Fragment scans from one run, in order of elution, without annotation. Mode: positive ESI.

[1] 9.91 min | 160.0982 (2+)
101.0603(82)  83.0498(22)  60.0817(84)  59.0500(21)  58.0661(5)  55.0551(100)

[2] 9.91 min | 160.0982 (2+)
101.0603(100)  83.0498(20)  60.0817(97)  59.0500(21)  58.0663(4)  55.0551(89)

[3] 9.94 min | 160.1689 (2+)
101.0603(99)  83.0499(28)  60.0817(100)  59.0500(20)  58.0661(6)  55.0551(95)

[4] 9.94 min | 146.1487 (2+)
100.0759(6)  87.0447(100)  60.0817(58)

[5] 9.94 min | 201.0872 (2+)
201.0871(100)  183.0768(9)  155.0811(3)  153.0660(11)  138.0913(2)  137.0713(2)  109.0766(3)  107.0609(2)  95.0611(6)  83.0610(5)

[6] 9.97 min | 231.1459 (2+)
231.1460(100)  214.1190(15)  185.1287(16)  175.1192(7)  172.0967(16)  171.1125(7)  158.0924(5)  115.0870(5)  84.0814(14)  70.0659(29)

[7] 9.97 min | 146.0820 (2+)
100.0762(5)  87.0447(100)  60.0816(57)

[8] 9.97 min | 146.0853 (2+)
100.0760(4)  87.0447(100)  60.0816(53)

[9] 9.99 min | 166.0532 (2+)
166.0532(31)  149.0270(22)  102.0554(15)  102.0222(3)  75.0271(27)  74.0244(100)  56.0503(32)

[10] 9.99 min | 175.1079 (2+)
175.1073(36)  158.0812(10)  157.0973(8)  129.1027(10)  129.0745(31)  116.0709(12)  112.0761(100)  98.0604(8)  83.0692(8)  70.0659(88)

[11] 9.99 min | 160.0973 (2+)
101.0603(100)  83.0499(23)  60.0817(100)  59.0500(24)  58.0660(6)  55.0551(98)

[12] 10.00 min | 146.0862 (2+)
87.0447(100)  60.0816(53)

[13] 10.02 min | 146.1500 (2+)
87.0447(100)  60.0816(54)

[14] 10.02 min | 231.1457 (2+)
231.1458(100)  214.1189(16)  185.1286(12)  175.1194(7)  172.0968(18)  171.1126(7)  158.0925(6)  113.0713(4)  84.0814(13)  70.0659(28)

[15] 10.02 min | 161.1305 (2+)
102.0636(100)  101.0602(61)  84.0532(18)  83.0499(17)  61.0850(49)  60.0817(94)  60.0534(11)  59.0500(19)  56.0585(68)  55.0551(70)

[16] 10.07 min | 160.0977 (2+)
101.0602(100)  83.0498(19)  60.0816(89)  59.0500(17)  58.0663(4)  55.0551(71)

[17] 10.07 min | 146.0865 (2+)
87.0447(100)  60.0816(56)

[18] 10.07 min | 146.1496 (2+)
87.0447(100)  60.0816(55)

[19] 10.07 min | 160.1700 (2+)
101.0602(100)  83.0499(25)  60.0816(96)  59.0500(25)  58.0662(5)  55.0551(92)

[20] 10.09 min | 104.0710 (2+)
104.0711(5)  58.0660(100)

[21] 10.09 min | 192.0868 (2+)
192.0870(80)  174.0755(13)  156.0654(45)  146.0812(100)  128.0708(31)  100.0761(9)  87.0449(4)  84.0451(31)  82.0658(24)  60.0816(5)

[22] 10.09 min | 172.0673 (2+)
172.0673(30)  154.0438(16)  107.0658(15)  78.4891(3)  78.0371(28)  77.0281(100)  60.0574(36)

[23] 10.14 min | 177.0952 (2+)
177.0955(100)  159.0849(23)  132.0378(3)  131.0901(59)  130.0867(7)  113.0798(6)  86.0322(5)  85.0848(32)  84.0813(12)  58.9285(2)

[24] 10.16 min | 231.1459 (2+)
231.1459(100)  214.1189(13)  185.1280(10)  175.1196(6)  172.0969(17)  171.1135(5)  116.0713(4)  115.0872(4)  84.0815(16)  70.0659(25)

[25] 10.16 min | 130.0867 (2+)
130.0864(54)  84.0815(100)  84.0451(14)  74.0973(4)  57.0708(4)

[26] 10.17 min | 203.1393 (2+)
203.1391(69)  186.1126(8)  185.1286(10)  167.1181(7)  147.1128(22)  140.1073(11)  130.0864(18)  129.1024(73)  84.0815(100)  70.0658(6)

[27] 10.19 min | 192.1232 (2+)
192.1233(100)  156.0655(12)  146.0814(33)  132.0654(5)  128.0709(11)  87.0447(5)  84.0452(8)  82.0658(6)  69.0344(6)  60.0817(9)

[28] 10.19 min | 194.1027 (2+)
194.1024(100)  176.0909(7)  148.0970(57)  130.0861(8)  88.0764(4)  88.0399(4)  82.0657(4)  74.0607(4)  62.0609(6)  56.0503(4)

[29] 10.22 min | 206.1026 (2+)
206.1031(100)  188.1279(24)  188.0921(16)  170.0810(12)  160.0971(26)  142.1228(17)  142.0865(14)  87.0447(16)  67.0551(12)  58.0660(11)

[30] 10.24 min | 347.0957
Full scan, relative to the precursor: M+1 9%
347.0952(100)  329.0828(1)  300.3179(1)  201.0372(1)  84.0815(2)

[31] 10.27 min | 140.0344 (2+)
140.0343(100)  112.0397(72)  94.0292(3)

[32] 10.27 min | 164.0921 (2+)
164.0920(100)  146.0813(18)  118.0866(96)  118.0356(13)  104.0712(16)  100.0760(11)  100.0249(31)  82.0146(9)  70.0658(11)  56.0504(19)

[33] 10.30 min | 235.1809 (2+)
235.1806(46)  86.0971(100)  58.0659(6)

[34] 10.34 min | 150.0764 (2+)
150.0763(51)  132.0657(34)  114.0556(7)  104.0711(100)  86.0607(47)  74.0608(4)  72.0451(5)  60.0453(3)  58.0660(17)  56.0503(13)

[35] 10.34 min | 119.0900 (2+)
121.7808(3)  119.0902(35)  101.0796(55)  88.0481(100)  87.0447(31)  78.6486(3)  73.0849(3)  70.0377(14)

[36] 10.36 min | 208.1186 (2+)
208.1184(89)  190.1073(18)  162.0550(3)  98.0606(100)  70.0659(19)

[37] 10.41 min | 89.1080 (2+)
72.0816(100)

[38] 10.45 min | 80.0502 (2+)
80.0502(100)  53.0395(2)

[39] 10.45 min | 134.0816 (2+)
134.0813(84)  116.0710(34)  98.0969(5)  98.0607(11)  88.0764(68)  82.0445(5)  74.0608(100)  70.0660(25)  69.0342(5)  56.0503(16)

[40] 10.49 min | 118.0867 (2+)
118.0867(27)  100.0763(46)  87.0448(100)  82.0659(4)  72.0815(7)  69.0343(16)

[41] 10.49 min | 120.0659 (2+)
120.0656(12)  88.0400(6)  74.0608(100)

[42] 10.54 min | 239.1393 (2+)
239.1391(100)  130.0866(33)  110.0605(43)  109.0762(5)  84.0815(66)  67.0551(4)  56.0504(4)

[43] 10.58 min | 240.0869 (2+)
240.0864(16)  140.0344(100)  112.0397(27)  101.0602(18)  59.0500(3)  55.0551(12)

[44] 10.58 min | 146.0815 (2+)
146.0813(100)  128.0708(31)  100.0762(44)  87.0447(56)  83.0497(5)  82.0658(64)  81.0343(5)  72.0817(4)  60.0817(34)  55.0551(25)

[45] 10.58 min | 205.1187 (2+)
205.1185(28)  187.1079(100)  128.0709(84)  110.0607(9)  100.0763(35)  88.0399(43)  86.0608(9)  82.0658(23)  68.0503(31)  58.0660(18)

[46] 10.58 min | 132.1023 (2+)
132.1022(94)  115.0757(50)  114.0918(95)  101.0605(35)  97.0655(34)  86.0971(40)  70.0659(99)  69.0707(100)  58.0662(13)  55.0553(32)

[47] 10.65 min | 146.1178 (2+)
146.1175(47)  128.0708(38)  100.0762(54)  87.0447(26)  82.0658(100)  60.0816(12)  55.0551(34)

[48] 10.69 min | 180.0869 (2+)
180.0867(100)  162.0762(19)  144.0656(6)  134.0813(70)  118.0501(10)  116.0708(10)  72.0451(8)  60.0454(6)  58.0660(5)  56.9656(6)

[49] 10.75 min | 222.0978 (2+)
222.0974(100)  204.0867(19)  186.0761(24)  176.0919(48)  142.0503(5)  94.0660(4)  85.0293(4)  84.0455(13)  79.1984(4)  68.0505(9)

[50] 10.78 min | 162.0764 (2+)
162.0765(40)  144.0656(18)  126.0553(12)  116.1074(28)  116.0711(11)  98.0606(100)  87.0448(76)  85.0655(17)  76.0401(16)  70.0660(19)

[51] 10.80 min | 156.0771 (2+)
156.0770(39)  110.0717(100)  95.0611(7)  93.0454(11)  83.0611(18)  82.0532(5)

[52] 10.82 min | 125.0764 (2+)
125.0772(9)  107.0660(27)  78.0679(100)  60.0575(60)

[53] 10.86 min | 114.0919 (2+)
114.0918(100)  96.0815(4)  94.5920(1)  86.1862(1)  82.3951(1)  79.0549(6)  77.9321(1)  75.5366(1)  69.0709(5)  68.0504(2)

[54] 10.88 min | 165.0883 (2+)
165.0881(47)  118.0795(100)  102.0717(6)  100.0561(10)  89.0685(17)  88.0607(6)  60.0574(3)

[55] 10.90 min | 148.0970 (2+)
148.0969(100)  130.0865(17)  112.0760(20)  102.0915(14)  94.0658(4)  88.0399(10)  87.0447(7)  82.0657(10)  71.0500(34)  70.0660(13)

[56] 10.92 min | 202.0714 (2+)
184.0967(45)  184.0606(100)  166.0862(9)  142.0501(52)  120.0810(33)  114.0556(24)  94.0657(9)  86.0971(12)  84.0451(24)  68.0503(19)

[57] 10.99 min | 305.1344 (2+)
305.1342(100)  287.1242(5)  269.1132(24)  241.1179(5)  211.1077(14)  186.0762(97)  130.0499(7)  112.0759(6)  88.0400(17)  60.0453(5)

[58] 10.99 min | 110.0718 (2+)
110.0717(100)  107.8715(3)  93.0453(33)  83.0611(45)  82.0534(2)  81.0455(3)  77.9365(2)  77.8317(2)  77.7715(2)  56.0504(10)

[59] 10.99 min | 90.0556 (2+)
93.3610(8)  90.0558(35)  81.4510(9)  81.3022(9)  77.9359(8)  77.9208(9)  73.0848(50)  72.0815(100)  71.5835(8)  58.9294(8)

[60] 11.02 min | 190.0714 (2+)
173.0921(100)  172.0605(60)  148.0606(20)  130.0864(21)  130.0501(31)  129.1023(18)  113.0714(19)  88.0400(47)  84.0814(47)  70.0659(49)

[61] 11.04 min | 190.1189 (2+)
173.0921(100)  172.0605(47)  130.0865(18)  130.0502(31)  129.1023(15)  127.0863(14)  113.0708(14)  88.0400(41)  84.0814(49)  70.0659(41)

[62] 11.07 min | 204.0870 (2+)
204.0868(100)  186.0765(2)  158.0813(31)  144.0657(5)  140.0708(6)  130.0865(12)  122.0603(3)  86.0608(3)  80.0502(10)  58.0660(3)

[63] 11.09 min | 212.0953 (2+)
212.0953(100)  168.0690(1)  123.0111(3)  90.0919(3)  88.0763(2)  72.0816(4)  70.0659(1)  59.0500(1)  58.0660(5)

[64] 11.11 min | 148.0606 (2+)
148.0606(13)  130.0865(4)  112.0763(5)  94.0659(4)  88.0399(100)  82.0659(3)  71.0501(4)  70.0661(5)  70.0297(8)

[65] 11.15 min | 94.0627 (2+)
102.6882(18)  94.0631(100)  85.9732(21)  85.9202(19)  85.9053(27)  85.7783(17)  82.1811(17)  82.1282(18)  77.9307(22)  72.1855(18)

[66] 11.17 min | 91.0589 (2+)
96.2133(23)  91.0593(100)  86.3530(28)  82.7067(23)  79.2255(25)  79.1090(23)  77.9339(29)  75.6856(29)  72.7849(23)  67.0758(23)

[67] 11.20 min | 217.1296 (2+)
217.1298(100)  200.1031(14)  175.1202(5)  158.0809(18)  157.0973(8)  116.0708(4)  115.0869(5)  113.0714(4)  71.0500(5)  70.0659(32)

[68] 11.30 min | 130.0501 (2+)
130.0501(24)  84.0815(23)  84.0451(100)  56.0504(4)

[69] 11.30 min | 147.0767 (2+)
147.0757(20)  130.0501(96)  123.9647(15)  112.0400(4)  101.0715(5)  88.0400(62)  84.0451(100)  77.9379(4)  70.0296(5)  64.9281(11)

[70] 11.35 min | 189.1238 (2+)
189.1235(58)  172.0969(12)  171.1128(6)  148.0604(8)  147.1128(13)  130.0864(15)  129.1025(60)  126.0914(9)  88.0400(10)  84.0815(100)

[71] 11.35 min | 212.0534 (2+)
212.0548(100)  168.0687(17)  140.0342(19)  123.0113(61)  112.0398(12)  90.0920(53)  88.0764(29)  72.0816(76)  59.0500(23)  58.0660(97)

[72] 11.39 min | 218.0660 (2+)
218.0664(9)  173.1290(10)  172.0605(100)  130.0866(10)  126.0552(25)  110.0719(6)  98.0606(25)  84.0814(15)  71.0691(6)  70.0659(21)

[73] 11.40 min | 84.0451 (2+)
84.0451(100)  78.5558(2)  78.5271(2)  78.4860(2)  77.9377(2)  75.1451(2)  72.1413(2)  72.1160(2)  59.1351(2)  56.0504(40)

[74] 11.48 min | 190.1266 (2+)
190.1273(4)  172.0607(6)  154.0501(7)  148.0605(22)  144.0657(6)  130.0501(100)  102.0555(13)  85.0847(4)  84.0815(4)  84.0451(53)

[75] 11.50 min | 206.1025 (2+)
206.1026(100)  188.0919(18)  170.0812(11)  152.0711(4)  140.0710(3)  122.0601(5)  110.0605(5)  80.0502(7)  60.0453(5)  55.0188(3)

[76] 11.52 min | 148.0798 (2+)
131.0537(14)  130.0863(9)  130.0501(33)  102.0555(31)  88.0400(74)  86.0606(6)  85.0483(11)  84.0451(100)  68.0503(4)  56.0503(8)

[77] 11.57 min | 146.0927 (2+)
146.0925(100)  128.0822(8)  128.0707(8)  104.0708(8)  100.0761(4)  90.5790(3)  87.0447(45)  86.0608(31)  82.0658(8)  60.0565(11)

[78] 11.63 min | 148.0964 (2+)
130.0501(37)  102.0555(33)  84.0451(100)  56.0504(7)

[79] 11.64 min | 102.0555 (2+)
102.0553(5)  84.0451(100)  56.0504(39)

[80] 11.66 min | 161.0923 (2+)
161.0921(82)  144.0658(30)  143.0814(24)  132.0662(15)  114.0553(59)  90.0555(100)  84.0449(4)  73.0291(9)  72.0451(15)

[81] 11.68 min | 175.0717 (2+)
175.0715(51)  158.0813(86)  157.0973(26)  157.0611(24)  129.0660(13)  116.0708(21)  115.0869(100)  112.0761(26)  84.0451(26)  70.0659(73)

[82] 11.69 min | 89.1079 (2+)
72.0816(100)  72.0453(3)

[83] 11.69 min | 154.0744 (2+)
154.0742(16)  136.0638(34)  107.0659(30)  89.0555(100)  86.0608(3)  60.0574(12)

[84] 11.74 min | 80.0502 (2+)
80.0502(100)  53.0395(1)

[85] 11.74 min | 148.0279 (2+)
130.0501(31)  102.0555(30)  84.0451(100)  56.0503(9)

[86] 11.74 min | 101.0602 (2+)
101.0602(40)  83.0499(21)  59.0500(29)  57.0538(4)  56.0505(3)  55.0551(100)

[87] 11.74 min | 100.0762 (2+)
100.0763(60)  83.0863(5)  82.0662(7)  72.0815(13)  57.0343(4)  56.0504(100)  55.0550(4)

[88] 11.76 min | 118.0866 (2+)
118.0867(14)  101.0602(100)  100.0763(32)  83.0498(17)  72.0815(5)  59.0500(15)  56.0504(40)  55.0551(54)

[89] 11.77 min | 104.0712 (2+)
104.0711(8)  87.0447(100)  86.0607(26)  72.2438(3)  69.0343(26)  58.0658(5)

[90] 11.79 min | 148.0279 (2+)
130.0500(32)  102.0554(30)  84.0451(100)  56.0504(8)

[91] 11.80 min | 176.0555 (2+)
158.0447(26)  134.0450(100)  130.0976(36)  130.0500(15)  116.0345(28)  88.0399(70)  74.0244(33)  71.0499(23)  70.0658(10)  70.0295(13)

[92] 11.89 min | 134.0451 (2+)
134.0454(9)  116.0709(9)  116.0349(12)  107.8747(3)  98.0605(14)  88.0399(63)  74.0244(100)  70.0296(4)  68.0506(3)

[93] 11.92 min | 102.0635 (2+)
102.0635(53)  85.0290(4)  84.0530(22)  84.0450(71)  78.1417(3)  60.0534(23)  59.0501(14)  56.0585(100)  56.0503(33)  55.0551(24)

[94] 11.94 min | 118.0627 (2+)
101.0602(100)  100.0762(36)  83.0499(19)  82.0657(3)  59.0500(15)  56.0503(42)  55.0551(57)

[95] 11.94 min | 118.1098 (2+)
101.0602(100)  100.0762(34)  83.0498(16)  82.0658(4)  72.0816(3)  59.0500(13)  56.0504(43)  55.0551(55)

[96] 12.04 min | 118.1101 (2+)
101.0603(100)  100.0763(35)  83.0499(18)  82.0658(3)  72.0817(4)  59.0500(14)  56.0504(42)  55.0551(52)

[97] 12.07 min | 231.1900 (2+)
231.1896(100)  214.1628(4)  115.0955(2)  114.0919(2)  101.0796(25)  100.0762(35)  72.0817(2)  72.0451(4)  58.0661(2)

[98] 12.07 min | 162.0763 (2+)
162.0757(29)  144.0656(63)  116.0710(59)  98.0606(100)  70.0659(13)  56.0503(13)  55.0187(21)

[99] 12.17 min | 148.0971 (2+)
148.0970(21)  130.0865(4)  130.0500(33)  112.0764(4)  102.0921(4)  102.0555(31)  85.0656(16)  84.0451(100)  67.0550(3)  56.0503(7)

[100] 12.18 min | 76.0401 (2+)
89.1433(33)  86.3581(36)  81.5212(39)  81.3904(39)  81.3831(32)  77.8363(45)  77.8200(35)  77.8109(37)  76.0400(100)  58.0661(56)

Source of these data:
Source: Homo sapiens
Acquired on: Thermo Q Exactive HF hybrid Orbitrap
Clinical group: not peanut allergic (tolerant)
Material: feces
Sample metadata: chromatography: HILIC; SeQuant ZIC-pHILIC (150 x 2.1 mm,5um); allergic infant: Tolerant 8 yrs
Dataset: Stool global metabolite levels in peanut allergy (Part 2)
